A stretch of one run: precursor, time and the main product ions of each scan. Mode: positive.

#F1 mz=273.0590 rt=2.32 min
TALL (30-100%): 188.071,257.069,162.057,146.062 | MEDIUM (10-30%): 130.067,110.071,229.075,136.075,123.046,159.091,135.047,155.084,271.118,258.073,134.060,185.104

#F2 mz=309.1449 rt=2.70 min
TALL (30-100%): 221.045,203.035 | MEDIUM (10-30%): 175.040,222.047 | SHORT (0-10%): 110.073,274.112,204.038,183.017,147.046,165.009,209.037,100.992,152.083,120.080,119.047,157.012,112.088,159.046,84.081,86.098,149.011,178.027,145.020,223.047,128.987,163.036,180.066

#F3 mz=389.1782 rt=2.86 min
TALL (30-100%): 389.180 | MEDIUM (10-30%): 230.140,181.052 | SHORT (0-10%): 129.104,84.080,140.047,110.072,196.134,212.126,86.098,70.065,140.083,155.071,130.051,387.172,156.080,227.092,197.102

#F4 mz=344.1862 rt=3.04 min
TALL (30-100%): 342.171,265.087,297.113,237.092 | MEDIUM (10-30%): 282.090,211.077,298.116,266.091,344.183,299.126 | SHORT (0-10%): 270.089,239.072,222.068,238.096,137.060,219.080,267.101,233.061,284.105,255.065,183.080,267.066,209.097,271.097,279.103,283.093,235.076,72.081,207.080,236.083,175.078,241.095,205.066,191.086,243.103,269.116

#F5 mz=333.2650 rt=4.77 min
TALL (30-100%): 290.177,137.060 | MEDIUM (10-30%): 149.057,138.091 | SHORT (0-10%): 291.179,154.127,163.073,184.114,227.082,145.050,150.065

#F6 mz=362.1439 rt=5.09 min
TALL (30-100%): 131.049,161.060 | MEDIUM (10-30%): 103.055,135.042 | SHORT (0-10%): 132.052,137.084,274.144,136.074,255.106,349.159

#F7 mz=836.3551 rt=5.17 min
TALL (30-100%): 294.111 | MEDIUM (10-30%): 295.115,312.122 | SHORT (0-10%): 565.233,313.125

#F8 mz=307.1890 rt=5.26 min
TALL (30-100%): 307.189 | MEDIUM (10-30%): 278.082 | SHORT (0-10%): 248.072,276.206,137.062,279.086,113.061,263.065,138.063,202.109,114.063,146.997

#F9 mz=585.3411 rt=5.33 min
TALL (30-100%): 216.124 | MEDIUM (10-30%): 585.336,583.260,272.131,123.117,159.066,217.126 | SHORT (0-10%): 465.254,201.056,176.091,242.143,297.123,274.276,115.039,121.103,371.216,273.131,202.104,447.254,569.243,243.144

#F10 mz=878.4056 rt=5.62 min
TALL (30-100%): 308.128 | MEDIUM (10-30%): 309.132,326.139,456.695 | SHORT (0-10%): 457.196,590.259,590.760,593.266,327.142,447.690,457.698

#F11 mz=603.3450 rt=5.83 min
TALL (30-100%): 302.176 | MEDIUM (10-30%): 303.180,135.044 | SHORT (0-10%): 231.102,180.139,213.091,72.081,304.182

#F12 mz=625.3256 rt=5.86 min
TALL (30-100%): 622.031 | MEDIUM (10-30%): 623.034,540.009 | SHORT (0-10%): 558.018,477.992,475.997,324.159,393.973,541.007

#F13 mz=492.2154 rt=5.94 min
TALL (30-100%): 360.171,345.148 | MEDIUM (10-30%): 402.183,184.075,361.178,346.152,403.185,359.166 | SHORT (0-10%): 374.190,492.214,104.109,373.180,86.096,390.144,330.122

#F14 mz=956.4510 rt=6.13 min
TALL (30-100%): 334.143 | MEDIUM (10-30%): 335.146,352.154 | SHORT (0-10%): 336.152,645.297,353.157

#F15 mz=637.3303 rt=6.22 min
TALL (30-100%): 326.177,312.161,227.072,337.275 | MEDIUM (10-30%): 112.076,327.180,165.115,313.164,188.093,556.306 | SHORT (0-10%): 161.060,228.075,152.071,199.076,169.065,338.279,164.108,538.295,131.050,98.060,122.060,197.061,206.104,140.071,604.326,294.076,557.309,328.183,220.037

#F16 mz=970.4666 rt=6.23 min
TALL (30-100%): 348.159,334.143 | MEDIUM (10-30%): 349.162,335.146 | SHORT (0-10%): 350.164

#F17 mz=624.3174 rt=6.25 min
TALL (30-100%): 622.032,312.161 | MEDIUM (10-30%): 227.071,112.076 | SHORT (0-10%): 540.008,313.163,338.174,316.193,169.065,199.076,228.075,558.020,164.107,477.993,361.277,475.993

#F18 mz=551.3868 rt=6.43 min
TALL (30-100%): 224.202,328.192 | MEDIUM (10-30%): 161.060,131.050,225.205 | SHORT (0-10%): 329.196,167.131,104.107,162.064,227.108,168.136,229.124

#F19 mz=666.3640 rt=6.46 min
TALL (30-100%): 363.291,582.320,188.092 | MEDIUM (10-30%): 364.293,152.070,564.310,122.060,220.037,583.327,294.077,140.071,206.104 | SHORT (0-10%): 326.063,612.332,630.342,170.083,666.367,189.095,565.319,584.329,337.108,276.064,290.042,648.359,365.275,594.320,106.064,631.342,324.086,504.309,613.335,250.046,121.101,81.070,93.071,340.188

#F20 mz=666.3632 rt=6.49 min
TALL (30-100%): 363.290,582.320,188.092,352.188,364.293 | MEDIUM (10-30%): 140.071,294.074,583.325,206.102,564.312,220.038,152.072,353.194 | SHORT (0-10%): 122.060,337.105,612.325,565.314,335.219,189.096,630.333,170.082,363.234,613.337,666.363,504.315,205.197,648.353,365.297,361.276,594.327,189.165,95.085,184.072,330.203,250.049,276.063

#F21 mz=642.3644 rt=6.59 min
TALL (30-100%): 339.291,558.321 | MEDIUM (10-30%): 340.295,188.093,540.311,559.326,206.102,140.071 | SHORT (0-10%): 152.071,122.060,294.076,220.038,362.173,541.312,588.335,170.083,606.341,597.296,560.330,312.158,286.145,276.063,341.299,106.064,189.098,134.060,124.074,624.354,607.343

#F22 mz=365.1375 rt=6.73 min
TALL (30-100%): 364.190,365.318,365.194 | SHORT (0-10%): 365.134

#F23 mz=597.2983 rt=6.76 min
TALL (30-100%): 364.189,286.144,184.074,512.209,112.076,594.269,227.071,201.055 | MEDIUM (10-30%): 312.160,513.213,597.301,135.044,169.066,287.146,309.129 | SHORT (0-10%): 308.124,365.193,86.097,399.125,303.211,595.272,427.118,175.040,199.075,202.058,149.023,197.059,279.066,159.045,131.048,228.078,141.070,239.071,400.130,313.165,151.101

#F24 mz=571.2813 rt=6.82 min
TALL (30-100%): 166.087,251.176,486.193,184.074 | MEDIUM (10-30%): 112.075,135.044,487.194,338.140,201.055,458.197,310.144,192.101,373.108,252.180,401.103,167.091,571.281,331.097 | SHORT (0-10%): 336.162,345.112,286.146,86.096,225.056,255.064,459.201,251.071,277.216,488.204,374.115,311.150,185.077,319.092,339.144,136.047,332.101,233.188

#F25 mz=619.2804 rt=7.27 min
TALL (30-100%): 227.071,619.280,540.007,312.162,112.076,334.143,308.126,323.258 | MEDIUM (10-30%): 477.991,260.128,558.019,169.065,199.075,286.144,475.994,393.970,335.149,455.992,197.062,135.045,538.230,413.978 | SHORT (0-10%): 415.975,175.039,279.102,161.060,364.195,309.135,541.011,321.242,201.056,425.142,131.048,192.104,141.071,273.162

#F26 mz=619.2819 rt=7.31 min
TALL (30-100%): 619.281,308.127,334.143,540.007 | MEDIUM (10-30%): 336.158,335.146,538.223,227.071,309.128,477.991,558.018,326.138 | SHORT (0-10%): 475.995,312.160,455.991,393.974,166.087,352.153,415.973,192.103,273.159,337.160,112.076,164.109,184.074,413.978,331.956,135.045,351.961,395.968,353.163,323.258,453.131,197.060,201.053,353.955

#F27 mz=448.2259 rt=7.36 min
TALL (30-100%): 404.164 | MEDIUM (10-30%): 405.167,360.175 | SHORT (0-10%): 419.181,345.148,386.146,420.190,344.145,406.169,359.163,373.179,251.118,388.200,387.158,346.148,358.159,448.221,401.171,374.189,391.149

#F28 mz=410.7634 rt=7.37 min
TALL (30-100%): 337.206 | MEDIUM (10-30%): 355.220,163.017,319.198,338.212 | SHORT (0-10%): 125.001,86.094,198.973,339.223,184.075,357.229,216.979,335.192

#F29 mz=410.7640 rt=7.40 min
TALL (30-100%): 337.206 | MEDIUM (10-30%): 319.196,338.213,355.217,163.014 | SHORT (0-10%): 339.227,86.096,338.160,184.075,181.031,180.957,198.966,216.981,234.170

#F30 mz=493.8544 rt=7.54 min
TALL (30-100%): 389.252,447.296,117.092,331.211,313.199,175.134,233.175,184.075 | MEDIUM (10-30%): 448.299,429.285,157.125,89.059

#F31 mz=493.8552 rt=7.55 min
TALL (30-100%): 389.250,447.296,331.215,313.199,117.091,184.073 | MEDIUM (10-30%): 115.076,175.132,108.086,390.254,233.178,273.166,371.215

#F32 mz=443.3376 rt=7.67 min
TALL (30-100%): 443.337 | MEDIUM (10-30%): 358.278,330.279 | SHORT (0-10%): 86.095,359.279,337.202,95.087,331.271

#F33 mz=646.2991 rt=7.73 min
TALL (30-100%): 334.144,646.300 | MEDIUM (10-30%): 364.193,335.146,184.072 | SHORT (0-10%): 365.189

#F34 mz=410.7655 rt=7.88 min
TALL (30-100%): 337.207 | MEDIUM (10-30%): 319.196,338.210,163.015,355.217 | SHORT (0-10%): 339.214,184.071,86.096,125.000,216.977,320.204,356.217

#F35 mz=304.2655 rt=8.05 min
TALL (30-100%): 304.263,109.104,67.054,121.100,98.058,79.055,107.047 | MEDIUM (10-30%): 93.070,126.093,154.120,95.086,81.033

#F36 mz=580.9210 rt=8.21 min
TALL (30-100%): 117.092,447.297,175.133,389.250,157.123,313.198,505.337,563.378 | MEDIUM (10-30%): 331.212,429.288,578.523,99.082,233.174,506.349,186.129,157.105,448.298,87.045,300.293,578.400,81.032

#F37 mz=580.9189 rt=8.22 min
TALL (30-100%): 447.296,389.251,117.091,175.134,505.338,313.198,233.176,563.380 | MEDIUM (10-30%): 157.104,137.108,157.122,371.241,448.299,186.126,390.256,331.207,108.086,115.076,445.295,99.082,564.380,506.342,503.324,273.170,429.289

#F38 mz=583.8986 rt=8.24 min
TALL (30-100%): 583.898 | MEDIUM (10-30%): 447.297,389.252 | SHORT (0-10%): 505.335,117.092,563.384,331.212,175.135,313.200,448.301,429.281,371.236,81.033,157.126,157.106,233.174,186.125,314.204,503.327,445.282,390.249,580.883,564.399

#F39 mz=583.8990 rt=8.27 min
TALL (30-100%): 583.899 | MEDIUM (10-30%): 447.296,389.253 | SHORT (0-10%): 505.337,563.382,175.135,313.200,331.211,448.305,117.090,564.382,506.344,255.157,390.256,371.245,503.333,115.073,157.108,233.172,487.326,372.244,429.289

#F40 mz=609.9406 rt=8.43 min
TALL (30-100%): 117.092,447.297,505.339,389.255,175.134,186.124,331.212,563.378,233.176,157.124 | MEDIUM (10-30%): 448.294,313.200

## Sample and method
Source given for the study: food metagenome
Acquired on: maXis
Preparation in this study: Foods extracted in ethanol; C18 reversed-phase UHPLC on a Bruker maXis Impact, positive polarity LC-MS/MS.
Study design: Untargeted LC-MS/MS metabolomics of simple and complex foods extracted in ethanol, part of a global food survey (plate 1). Samples were run at different dilutions alongside solvent blanks and standard mixes.
This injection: extract: ethanol; material: food; dose: 1x dilution; method: C18 RP-UHPLC, positive mode, maXis Impact
Title: FOOD Project - Plate 1
